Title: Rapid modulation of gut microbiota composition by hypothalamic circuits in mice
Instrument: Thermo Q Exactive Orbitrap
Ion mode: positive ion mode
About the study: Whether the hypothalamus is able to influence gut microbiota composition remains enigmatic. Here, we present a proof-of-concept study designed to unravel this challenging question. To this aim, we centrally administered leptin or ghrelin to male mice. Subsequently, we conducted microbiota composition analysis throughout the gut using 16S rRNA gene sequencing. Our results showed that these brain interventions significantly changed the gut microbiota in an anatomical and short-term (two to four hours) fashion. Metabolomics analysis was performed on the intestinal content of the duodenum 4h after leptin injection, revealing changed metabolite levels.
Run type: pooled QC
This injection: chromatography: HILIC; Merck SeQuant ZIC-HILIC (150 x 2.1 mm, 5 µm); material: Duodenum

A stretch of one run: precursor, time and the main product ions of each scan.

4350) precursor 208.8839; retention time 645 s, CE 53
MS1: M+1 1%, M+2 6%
strong (>30%): 124.9227 122.9246
medium (5-30%): 92.0047
weak (<5%): 176.9468

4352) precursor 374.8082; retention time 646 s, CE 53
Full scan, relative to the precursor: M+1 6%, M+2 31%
strong (>30%): 206.8860 122.9246 290.8471
weak (<5%): 92.0019 308.2221 128.1320 123.0881

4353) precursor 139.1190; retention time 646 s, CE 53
strong (>30%): 92.1103
medium (5-30%): 74.0867 92.0033
weak (<5%): 76.0608

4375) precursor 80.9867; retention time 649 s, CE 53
strong (>30%): 54.0342 53.9979
weak (<5%): 67.0293

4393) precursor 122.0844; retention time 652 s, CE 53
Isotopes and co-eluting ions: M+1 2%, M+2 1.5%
strong (>30%): 75.0757
medium (5-30%): 122.0846 105.0699
weak (<5%): 103.0545 79.0543

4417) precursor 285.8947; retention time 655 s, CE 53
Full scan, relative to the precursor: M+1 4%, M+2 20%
strong (>30%): 201.9339
weak (<5%): 92.0017 240.0240

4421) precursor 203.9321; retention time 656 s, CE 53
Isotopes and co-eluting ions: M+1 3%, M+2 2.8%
strong (>30%): 203.9315
medium (5-30%): 92.0049 85.0288 91.9999 84.9822 108.8761 82.9874 57.0472

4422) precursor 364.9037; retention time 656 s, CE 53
strong (>30%): 201.9338
medium (5-30%): 364.9045
weak (<5%): 92.0007 284.2666 169.0244

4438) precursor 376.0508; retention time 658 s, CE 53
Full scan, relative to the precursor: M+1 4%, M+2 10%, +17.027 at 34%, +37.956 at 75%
strong (>30%): 126.0221 251.0367
medium (5-30%): 108.0114
weak (<5%): 251.0636

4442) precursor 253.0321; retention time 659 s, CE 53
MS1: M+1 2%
strong (>30%): 126.0220 128.0178
medium (5-30%): 108.0111 110.0075
weak (<5%): 126.8703 235.9532

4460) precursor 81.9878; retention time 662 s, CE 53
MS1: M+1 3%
strong (>30%): 55.0375 54.0342 55.0010

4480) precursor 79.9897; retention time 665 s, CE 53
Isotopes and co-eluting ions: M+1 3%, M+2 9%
strong (>30%): 61.6538 64.6480 57.0911

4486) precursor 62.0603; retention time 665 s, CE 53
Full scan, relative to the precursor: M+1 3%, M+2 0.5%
strong (>30%): 62.0603
weak (<5%): 57.6837 51.4411

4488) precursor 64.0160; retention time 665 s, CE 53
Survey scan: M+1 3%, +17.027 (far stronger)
strong (>30%): 64.0184
medium (5-30%): 51.0176 57.0575 51.4053 51.7410

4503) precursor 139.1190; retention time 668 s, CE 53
strong (>30%): 92.1103
medium (5-30%): 74.0868 139.1223 121.0399 122.0601
weak (<5%): 122.0683 106.9962 98.0600 93.0449 52.9354 74.0904

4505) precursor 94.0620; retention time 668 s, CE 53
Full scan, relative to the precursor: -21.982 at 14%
strong (>30%): 94.0624 52.0189 92.0030

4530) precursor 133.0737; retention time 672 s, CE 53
strong (>30%): 91.0583 90.0551
medium (5-30%): 87.0998
weak (<5%): 92.0592 88.0587 115.0701 116.0536 87.0552 86.0964 88.0525

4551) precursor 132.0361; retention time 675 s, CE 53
strong (>30%): 90.0550
weak (<5%): 87.0554 114.0662 115.0502 86.0965 87.0791

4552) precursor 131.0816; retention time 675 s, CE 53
strong (>30%): 90.0550

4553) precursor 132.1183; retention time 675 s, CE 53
strong (>30%): 90.0550
weak (<5%): 87.0554 114.0662 115.0502 87.0791 86.0965

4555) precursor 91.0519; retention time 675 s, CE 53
strong (>30%): 73.0841 50.0154 84.0609

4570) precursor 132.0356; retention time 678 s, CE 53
strong (>30%): 90.0551
weak (<5%): 87.0554 114.0663 115.0503 86.0966 87.0793

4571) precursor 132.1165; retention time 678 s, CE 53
strong (>30%): 90.0551
weak (<5%): 87.0554 114.0663 115.0503 87.0792

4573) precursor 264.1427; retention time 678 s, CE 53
strong (>30%): 132.0769 133.0811 90.0551
medium (5-30%): 91.0583
weak (<5%): 98.9843 87.0554

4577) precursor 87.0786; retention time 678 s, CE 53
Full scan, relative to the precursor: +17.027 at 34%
strong (>30%): 87.0555

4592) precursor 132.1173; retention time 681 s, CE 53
strong (>30%): 90.0551
weak (<5%): 87.0554 86.0965 114.0664 115.0505

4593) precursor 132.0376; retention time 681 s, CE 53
strong (>30%): 90.0551
weak (<5%): 87.0554 114.0663 86.0965 115.0504 87.0793

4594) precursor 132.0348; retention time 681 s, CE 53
strong (>30%): 90.0551
weak (<5%): 87.0554 114.0663 86.0965 115.0504 87.0792

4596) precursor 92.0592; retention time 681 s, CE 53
strong (>30%): 52.0186 66.9228 50.1839 54.3796

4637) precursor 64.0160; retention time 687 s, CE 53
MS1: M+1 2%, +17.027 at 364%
strong (>30%): 64.0183
medium (5-30%): 61.1944

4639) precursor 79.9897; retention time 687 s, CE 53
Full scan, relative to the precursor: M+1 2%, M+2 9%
strong (>30%): 72.2154 70.1744 72.3979 53.0027 57.5491 60.6563 63.6784 55.9469 50.3709 51.2505

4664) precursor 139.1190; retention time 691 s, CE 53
strong (>30%): 92.1104
medium (5-30%): 139.1229 74.0867 121.0397 98.0715
weak (<5%): 96.0680 122.0610 122.0692 100.9842 126.9880 81.0341 51.0723

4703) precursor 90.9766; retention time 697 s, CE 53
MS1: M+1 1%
strong (>30%): 73.0843 67.6943 71.1720 57.3250 73.4881 69.5414 61.7256

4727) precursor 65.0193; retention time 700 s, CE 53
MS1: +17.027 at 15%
strong (>30%): 63.0463 62.4841 51.6517

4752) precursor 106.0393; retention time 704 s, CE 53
strong (>30%): 64.0160 65.0193
medium (5-30%): 92.0046 60.0446 91.9988 65.0131 60.0891

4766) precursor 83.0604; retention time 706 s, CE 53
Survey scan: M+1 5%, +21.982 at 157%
strong (>30%): 83.0604
medium (5-30%): 64.8205

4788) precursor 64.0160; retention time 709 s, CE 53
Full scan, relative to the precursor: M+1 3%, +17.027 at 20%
strong (>30%): 52.9362

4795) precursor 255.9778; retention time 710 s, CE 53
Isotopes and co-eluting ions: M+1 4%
strong (>30%): 120.0034
weak (<5%): 92.0033 212.9413 237.2257

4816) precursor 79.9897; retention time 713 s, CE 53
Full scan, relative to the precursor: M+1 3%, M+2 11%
strong (>30%): 72.1095 74.6796 63.8152 50.1914 60.2786 51.6856

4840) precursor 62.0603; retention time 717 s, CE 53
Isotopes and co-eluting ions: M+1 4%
strong (>30%): 62.0603
medium (5-30%): 51.4438
